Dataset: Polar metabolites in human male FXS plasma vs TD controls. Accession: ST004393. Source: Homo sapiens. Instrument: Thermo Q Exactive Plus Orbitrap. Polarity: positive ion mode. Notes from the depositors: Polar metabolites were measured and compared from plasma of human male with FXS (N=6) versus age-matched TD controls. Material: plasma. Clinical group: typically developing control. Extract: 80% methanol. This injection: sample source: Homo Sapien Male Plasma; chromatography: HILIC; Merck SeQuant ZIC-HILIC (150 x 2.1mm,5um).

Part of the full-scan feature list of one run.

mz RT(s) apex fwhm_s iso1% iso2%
353.147 749 5.7e4 13 - -
150.112 749 5.7e4 14 - -
173.092 749 4.8e4 23 - -
169.094 750 3.0e5 17 - -
315.187 750 1.5e5 17 - -
89.098 750 1.1e5 17 - -
119.085 750 1.1e5 20 - -
231.181 750 6.3e4 98 - -
328.207 750 5.3e4 14 - -
481.016 750 5.1e4 13 - -
298.197 751 1.7e5 42 - -
979.829 751 1.5e5 53 - -
105.106 751 9.1e4 33 - -
88.074 751 7.7e4 10 - -
359.164 751 7.0e4 10 - -
191.077 753 3.9e5 23 - -
136.106 753 2.1e5 17 - -
358.200 753 2.0e5 16 - -
226.086 753 1.7e5 26 - -
148.110 753 1.3e5 17 - -
909.097 753 9.9e4 13 - -
246.181 753 9.1e4 14 - -
316.190 753 9.0e4 42 - -
255.155 753 8.7e4 33 - -
209.075 753 8.0e4 30 - -
206.025 753 7.8e4 23 - -
267.058 753 7.0e4 22 - -
212.105 753 6.9e4 20 - -
965.712 753 6.6e4 22 - -
203.223 753 4.9e4 23 - -
268.186 754 4.6e5 38 - -
280.186 754 3.8e5 30 - -
153.133 754 2.3e5 20 - -
210.108 754 1.6e5 25 - -
112.076 754 1.6e5 20 - -
147.107 754 1.5e5 16 - -
130.081 754 1.1e5 17 - -
331.165 754 9.6e4 13 - -
337.169 754 9.2e4 16 - -
251.135 754 8.8e4 14 - -
225.052 754 7.7e4 17 - -
167.118 754 5.6e4 7 - -
188.092 754 4.6e4 16 - -
192.138 754 4.0e4 9 - -
137.071 756 4.4e5 29 - -
191.186 756 1.7e5 126 - -
82.066 756 8.5e4 35 - -
118.091 756 8.1e4 51 - -
188.139 756 6.7e4 45 - -
915.731 756 5.3e4 7 - -
231.069 756 5.1e4 10 - -
129.139 757 1.3e5 117 - -
217.166 757 5.8e4 17 - -
195.134 757 5.6e4 12 - -
168.113 757 5.4e4 36 - -
169.133 757 5.1e4 13 - -
187.144 757 4.7e4 17 - -
127.087 759 6.1e5 38 8 -
128.071 759 5.2e5 39 - -
979.718 759 1.4e5 19 - -
96.064 759 6.0e4 12 - -
140.126 759 5.9e4 22 - -
908.729 759 5.5e4 14 - -
116.126 759 4.3e4 12 - -
225.144 760 6.1e4 32 - -
184.108 760 4.8e4 12 - -
165.113 763 5.8e4 17 - -
124.041 764 1.4e5 22 - -
91.055 764 1.2e5 275 - -
966.551 764 8.5e4 25 - -
965.493 764 8.4e4 22 - -
222.116 764 5.0e4 10 - -
83.050 766 6.6e4 17 - -
122.006 766 4.6e4 12 - -
192.102 767 8.2e4 42 - -
129.055 767 6.3e4 19 - -
965.712 769 1.1e5 20 - -
980.165 769 8.7e4 30 - -
211.108 769 6.1e4 17 - -
79.042 769 5.3e4 17 - -
118.091 770 8.2e4 27 - -
120.091 770 5.7e4 52 - -
908.780 770 4.6e4 12 - -
119.086 772 1.2e5 56 - -
88.079 772 9.4e4 26 - -
105.106 772 7.5e4 13 - -
140.070 772 5.9e4 55 - -
72.045 772 5.6e4 14 - -
191.114 773 1.8e5 23 - -
959.547 773 1.2e5 22 - -
915.681 773 1.1e5 7 - -
204.087 773 4.9e4 9 - -
965.378 774 1.0e5 56 - -
169.133 774 5.4e4 7 - -
91.095 774 5.1e4 26 - -
175.125 776 2.4e5 22 - -
909.047 776 1.3e5 19 - -
175.108 776 1.1e5 29 - -
965.266 776 9.4e4 17 - -
959.323 776 8.8e4 25 - -
